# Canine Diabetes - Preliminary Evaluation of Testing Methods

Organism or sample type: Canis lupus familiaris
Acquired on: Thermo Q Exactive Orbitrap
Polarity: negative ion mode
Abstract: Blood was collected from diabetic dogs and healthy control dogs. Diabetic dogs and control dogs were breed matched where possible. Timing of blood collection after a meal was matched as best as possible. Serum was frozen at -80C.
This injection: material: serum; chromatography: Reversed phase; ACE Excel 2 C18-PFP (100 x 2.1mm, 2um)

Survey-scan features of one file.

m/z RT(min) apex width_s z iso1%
540.6598 0.70 1.4e5 2 - -
428.7817 0.70 1.4e5 2 - -
604.5675 0.70 9.7e4 2 - -
281.8299 0.70 9.2e4 2 - -
544.6996 0.70 8.4e4 1 - -
234.8481 0.70 4.5e5 2 - -
420.7501 0.70 3.8e5 2 - -
480.7064 0.70 3.1e5 2 - -
472.6752 0.70 3.0e5 2 - -
244.8766 0.70 2.4e5 3 - -
418.7530 0.70 2.1e5 2 - -
370.8231 0.70 2.0e5 1 - -
120.9279 0.70 1.6e5 2 - -
207.0509 0.71 5.7e5 1 - -
161.9939 0.71 4.7e5 2 - -
322.7798 0.71 1.6e5 1 - -
125.0244 0.71 4.2e5 1 - -
334.1257 0.71 4.1e5 1 - -
812.3931 0.71 3.7e5 2 - -
74.0241 0.71 3.3e5 1 - -
340.7368 0.71 3.0e5 3 - -
284.8455 0.71 2.3e5 2 - -
582.5559 0.71 1.4e5 2 - -
576.5654 0.71 6.0e5 3 - -
798.4156 0.71 5.7e5 3 - -
792.4264 0.71 5.7e5 3 - -
578.5627 0.71 5.7e5 2 - -
448.6679 0.71 5.6e5 1 - -
460.6482 0.71 5.6e5 2 - -
458.6509 0.71 5.5e5 2 - -
556.5972 0.71 5.3e5 3 - -
678.5052 0.71 5.1e5 1 - -
518.6067 0.71 5.0e5 1 - -
676.5088 0.71 4.6e5 1 1 26
566.5825 0.71 4.6e5 1 - -
680.5028 0.71 4.1e5 1 - -
100.0037 0.71 4.0e5 1 - -
574.5680 0.71 4.0e5 2 - -
810.3913 0.71 3.9e5 2 - -
790.4284 0.71 3.8e5 3 - -
